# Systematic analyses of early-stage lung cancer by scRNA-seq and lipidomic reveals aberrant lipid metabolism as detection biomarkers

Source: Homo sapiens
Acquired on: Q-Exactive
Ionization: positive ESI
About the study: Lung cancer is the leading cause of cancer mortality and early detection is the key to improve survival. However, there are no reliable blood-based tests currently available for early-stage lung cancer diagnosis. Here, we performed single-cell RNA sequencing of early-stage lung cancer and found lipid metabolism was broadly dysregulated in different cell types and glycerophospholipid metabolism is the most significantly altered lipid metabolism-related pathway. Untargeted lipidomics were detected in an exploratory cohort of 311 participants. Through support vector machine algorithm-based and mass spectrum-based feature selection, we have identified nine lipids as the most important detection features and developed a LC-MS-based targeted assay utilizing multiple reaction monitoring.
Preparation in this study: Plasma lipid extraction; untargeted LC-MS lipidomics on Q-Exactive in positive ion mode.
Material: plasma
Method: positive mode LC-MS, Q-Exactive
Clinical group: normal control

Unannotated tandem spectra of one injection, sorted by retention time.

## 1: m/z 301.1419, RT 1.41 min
91.930 3
93.058 2
102.092 3
106.065 12
158.053 2
196.996 2
301.142 100

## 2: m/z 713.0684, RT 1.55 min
71.038 18
73.035 4
81.978 2
88.064 28
90.061 6
91.932 6
105.090 4
177.044 91
179.041 100
181.038 26
232.045 6
283.051 31
285.048 80
285.100 3
287.045 41
289.041 4
296.759 3
336.054 18
338.051 58
340.048 52
342.046 6
391.051 6
393.050 5
395.047 4
446.053 5

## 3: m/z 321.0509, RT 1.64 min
55.055 4
59.061 5
60.065 1
71.050 5
82.990 2
83.050 44
84.053 2
97.005 1
101.060 1
113.000 20
117.011 2
127.016 21
141.032 1
165.031 19
179.047 3
183.042 5
195.042 100
196.046 5
201.052 1
209.057 1
229.003 4
261.029 3
321.050 36

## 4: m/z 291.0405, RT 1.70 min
55.055 5
71.050 11
83.050 43
88.113 5
97.006 8
101.060 11
109.065 8
111.045 5
113.000 68
117.010 31
123.080 2
127.016 4
127.076 7
139.112 5
147.021 14
156.139 2
158.060 2
165.031 22
169.086 23
188.071 8
195.042 41
213.052 100
214.056 6
227.128 7
245.092 5
259.013 62
260.016 6
291.040 19

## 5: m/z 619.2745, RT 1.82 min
59.061 12
88.113 3
91.933 3
102.092 1
102.128 2
321.131 100
322.135 11

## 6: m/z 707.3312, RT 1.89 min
53.020 2
59.061 11
86.097 1
88.113 3
90.113 2
91.928 2
91.933 3
102.128 3
194.083 3
373.138 21
373.175 2
374.143 2
388.164 19
403.187 100
404.191 19
430.788 2
492.216 20
493.217 8
508.210 2
524.243 17
555.258 4
556.266 10
611.251 4

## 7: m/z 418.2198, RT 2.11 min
59.061 2
69.034 1
91.055 3
92.058 2
107.086 3
108.089 2
119.050 3
119.086 100
120.089 71
121.093 20
133.065 1
135.081 3
136.084 2

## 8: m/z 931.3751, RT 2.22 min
91.929 3
195.042 2
437.194 18
438.199 2
517.174 100
518.177 17

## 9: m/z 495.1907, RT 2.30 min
55.022 3
55.055 4
57.071 3
59.061 5
71.050 3
83.050 47
84.053 2
91.930 2
113.000 17
127.015 4
147.117 2
165.031 18
175.016 2
181.026 10
189.031 21
195.042 100
196.045 5
227.047 2
241.063 2
245.094 5
313.121 5
369.182 4
383.066 2
439.129 33
440.132 4
495.192 58

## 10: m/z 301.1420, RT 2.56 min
74.053 3
89.061 3
91.122 3
91.929 5
102.092 6
106.066 7
216.122 4
226.254 3
248.864 3
301.143 100

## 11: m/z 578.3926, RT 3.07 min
59.061 3
60.082 3
86.097 12
104.108 3
125.000 6
184.074 100
185.078 3
520.341 20
521.344 4

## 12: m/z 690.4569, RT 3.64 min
57.071 4
59.061 5
91.930 3
161.096 1
184.074 2
188.083 1
203.107 18
204.111 1
259.148 2
259.169 100
260.173 12
331.086 1
561.154 1
673.280 3

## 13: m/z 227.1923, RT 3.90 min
84.960 100
95.086 2
102.971 15
120.981 3
125.987 12
143.997 16
149.024 2
162.007 2
163.028 5
184.100 3
186.059 2

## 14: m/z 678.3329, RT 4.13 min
57.071 17
83.050 27
91.055 5
133.101 2
141.070 4
147.117 26
151.016 2
159.081 3
161.133 2
163.016 4
169.076 3
175.016 4
227.047 5
239.047 9
260.992 2
295.109 2
337.024 59
338.027 4
393.087 27
394.091 3
413.055 2
469.118 12
525.181 46
526.185 8
581.244 75
582.247 16
637.306 100
638.309 23

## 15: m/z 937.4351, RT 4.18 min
88.075 3
91.930 21
301.141 80
302.145 12
659.289 100
660.288 13

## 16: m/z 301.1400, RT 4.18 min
82.874 4
88.992 5
89.060 6
91.932 6
101.116 5
102.092 9
106.065 11
176.058 6
230.189 7
296.062 6
301.142 100

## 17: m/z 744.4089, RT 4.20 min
59.061 100
73.029 3
81.088 1
83.050 3
88.113 2
89.060 1
91.931 12
96.942 1
174.031 4
189.032 3
265.021 2
386.208 4
401.208 2
657.942 2
686.362 12
687.352 3
744.419 11

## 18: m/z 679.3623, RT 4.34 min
59.061 100
60.919 4
82.871 3
82.945 3
83.050 4
87.033 3
91.929 16
147.081 4
219.174 5
256.007 4
329.009 4
423.796 4
603.770 4

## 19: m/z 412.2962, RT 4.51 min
59.061 81
60.065 2
67.990 2
71.086 2
74.097 2
88.113 2
91.929 4
91.934 2
131.898 2
258.002 2
376.280 3
376.319 100
377.322 22
412.297 20

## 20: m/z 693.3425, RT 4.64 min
59.061 100
73.029 3
91.930 14
156.894 2
184.073 4
410.380 2

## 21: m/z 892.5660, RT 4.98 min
73.029 3
86.097 5
90.023 3
91.931 4
104.107 13
111.883 3
163.039 72
184.074 7
203.107 22
208.165 3
219.102 100
219.175 6
220.105 6
259.169 89
260.174 6
357.984 4
369.851 3
807.991 4
892.558 6

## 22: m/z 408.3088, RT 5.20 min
81.019 100
89.060 2
94.027 41
95.035 4
108.043 9
113.009 4
122.058 6
123.066 2
136.074 9
150.089 13
164.105 11
178.120 14
192.136 9
206.152 11
220.167 5
221.175 40
222.180 6
236.162 17
248.162 6
249.206 2
250.178 83
251.181 9
266.173 24
267.176 3
278.209 6
294.204 2
362.303 8
406.293 9

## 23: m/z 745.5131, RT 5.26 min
56.965 2
59.061 17
112.992 1
131.002 3
149.012 3
295.194 19
296.200 2
313.205 100
314.209 13
331.216 52
332.219 8
336.220 1
369.230 11
387.243 10
415.237 46
416.240 7
433.248 1
607.463 5
625.468 4
626.476 1
699.505 4

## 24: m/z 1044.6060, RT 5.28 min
81.019 53
86.097 6
91.929 6
94.027 22
108.043 7
136.074 6
150.089 8
164.105 8
178.121 10
184.073 21
192.136 6
206.152 11
220.167 7
221.175 56
222.181 9
236.162 22
248.163 5
249.169 4
250.178 100
251.181 8
266.173 42
362.303 19
406.292 14
408.309 34
409.314 5
659.288 44
660.292 8
713.513 10

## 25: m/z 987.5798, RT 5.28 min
86.097 2
91.931 7
184.074 12
219.175 5
301.176 2
327.218 1
333.168 2
369.202 3
635.288 4
691.346 4
692.354 5
845.439 2
857.445 4
873.440 7
874.443 10
875.449 4
885.513 12
886.509 4
912.504 8
913.508 100
914.513 53
915.511 4
930.503 2
931.514 13
932.512 5
969.559 4
970.582 6
987.582 23

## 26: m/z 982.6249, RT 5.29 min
86.097 2
163.039 4
184.073 6
188.084 4
203.107 23
219.102 7
219.175 3
259.170 100
260.173 12
389.158 2
499.163 2
555.221 3
611.290 2

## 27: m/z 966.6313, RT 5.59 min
175.112 1
184.074 3
188.084 4
203.107 21
204.110 1
259.169 100
260.173 12
539.227 1
595.292 1
637.409 2

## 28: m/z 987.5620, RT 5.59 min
70.034 1
86.097 2
91.928 2
91.934 2
101.883 1
109.843 1
184.074 11
396.242 1
412.392 1
423.820 1
512.440 1
913.519 2
954.571 2
987.561 100

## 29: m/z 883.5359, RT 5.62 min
91.932 51
104.052 5
107.047 6
182.073 6
184.074 54
217.180 7
219.174 44
244.898 6
290.025 7
343.779 7
394.949 6
441.200 15
448.029 6
487.165 22
883.527 100

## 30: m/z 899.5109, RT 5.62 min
86.097 8
91.931 25
125.000 6
132.139 4
167.949 3
184.074 100
185.078 4
618.442 4
899.509 58

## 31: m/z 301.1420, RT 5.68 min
91.932 9
102.092 3
106.066 8
119.017 2
156.165 2
301.142 100

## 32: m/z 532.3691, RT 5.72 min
59.061 100
73.029 2
91.930 2
120.958 1
128.991 1
174.149 2
317.197 2
328.282 2
532.376 2

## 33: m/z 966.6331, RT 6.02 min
84.931 3
86.097 4
91.930 34
119.854 4
163.039 65
163.112 5
184.073 32
203.107 22
219.102 85
219.175 18
220.105 6
259.170 100
260.173 15
374.034 4
437.046 4
679.120 4
765.423 4
820.469 6

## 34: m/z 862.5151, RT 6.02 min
60.082 3
86.097 17
88.082 2
125.001 14
147.898 2
177.845 3
184.074 100
317.166 2
346.106 2
375.706 3
500.803 2

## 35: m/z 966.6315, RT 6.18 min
91.929 5
163.112 1
175.111 1
184.074 4
188.084 3
203.107 19
219.102 1
219.174 8
259.149 2
259.169 100
260.173 11
803.474 1

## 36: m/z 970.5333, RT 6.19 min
71.073 2
86.097 23
91.931 13
125.000 10
133.088 1
184.074 100
185.076 5
259.170 2
350.888 1
938.585 6
970.530 18

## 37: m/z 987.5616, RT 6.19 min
70.972 5
86.097 21
91.932 48
125.000 7
136.128 6
144.932 6
155.863 5
163.958 6
164.967 6
184.074 75
244.271 6
300.324 5
301.230 7
347.681 7
396.974 7
754.500 7
870.263 7
954.557 25
987.568 100

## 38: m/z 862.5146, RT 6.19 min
60.082 3
86.097 21
91.932 10
125.000 13
157.205 2
184.074 100
206.829 2
224.215 2
518.174 2
569.227 2
666.922 3
862.506 12

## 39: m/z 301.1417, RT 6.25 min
74.958 2
91.929 7
91.934 2
98.975 3
102.092 3
106.066 9
193.843 2
301.142 100

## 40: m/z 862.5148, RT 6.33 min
60.082 1
86.097 16
91.930 8
125.000 9
184.074 100
185.077 2
595.301 1
722.811 1
862.512 11

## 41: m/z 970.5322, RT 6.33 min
71.074 2
84.911 1
86.097 21
91.931 5
104.107 2
125.000 14
184.074 100
185.077 6
295.994 1
422.303 1
686.625 1
756.443 1
779.427 1
910.012 1
970.534 18

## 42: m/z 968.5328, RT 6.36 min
86.097 22
91.928 2
91.933 3
125.000 17
184.074 100
185.077 2
259.169 2
260.173 3
273.221 1
621.793 1
956.823 1
968.532 18

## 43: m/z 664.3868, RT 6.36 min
51.038 3
52.062 5
59.061 11
62.935 4
70.897 4
91.930 7
163.823 6
247.109 5
287.041 4
307.211 5
319.913 6
364.314 6
526.317 7
664.384 100

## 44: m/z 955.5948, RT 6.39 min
84.992 3
86.097 16
91.933 3
125.000 9
136.929 2
184.074 82
219.175 10
259.169 3
301.179 5
324.739 2
369.206 5
443.243 3
561.551 2
677.399 4
702.213 3
703.419 4
910.848 3
955.593 100

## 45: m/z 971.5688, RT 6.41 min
86.097 18
91.929 13
104.108 2
107.947 2
107.953 2
125.000 11
184.074 91
185.078 7
195.042 1
343.175 1
519.528 2
833.978 2
897.507 3
938.556 2
944.140 2
971.567 100

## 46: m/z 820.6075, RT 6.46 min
59.061 3
60.082 2
74.064 2
86.097 22
88.113 2
91.933 12
116.016 2
125.000 10
163.207 2
184.074 100
185.078 3
240.100 2
333.964 2
676.850 2
784.579 3
802.591 10

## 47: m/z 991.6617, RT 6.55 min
71.074 3
86.097 43
87.004 2
91.930 16
125.000 13
146.982 11
184.074 100
185.077 3
259.169 3
262.732 2
368.079 2
584.840 2
685.496 3
697.500 2
699.518 36
700.523 15
701.514 2
735.499 2
925.549 2
931.758 2
932.433 3
933.440 6
954.553 6
955.533 3

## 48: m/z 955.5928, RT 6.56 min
71.074 1
86.097 11
91.931 1
104.108 1
125.000 5
184.074 49
185.078 3
203.108 1
203.144 1
219.175 9
259.171 2
260.173 1
301.177 5
357.206 1
369.203 7
370.208 1
371.222 1
427.249 2
443.241 3
473.252 3
631.403 1
661.411 2
677.404 8
678.409 2
703.425 3
734.435 2
899.549 1
955.592 100

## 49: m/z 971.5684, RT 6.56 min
71.073 2
86.097 22
91.932 1
98.984 2
104.107 2
125.000 13
184.074 100
185.077 7
186.078 1
897.509 2
938.588 2
971.562 32

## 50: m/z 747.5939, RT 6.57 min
59.061 5
74.981 2
83.067 3
86.097 2
91.930 7
184.073 3
315.741 2
407.297 3
481.338 4
747.593 100

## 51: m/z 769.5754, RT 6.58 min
59.061 1
91.928 4
91.935 2
104.993 1
184.074 5
329.243 23
329.281 1
330.247 2
343.260 2
347.831 1
370.999 1
371.258 1
429.277 16
430.282 1
462.326 1
463.321 10
503.315 1
520.509 1
769.575 100
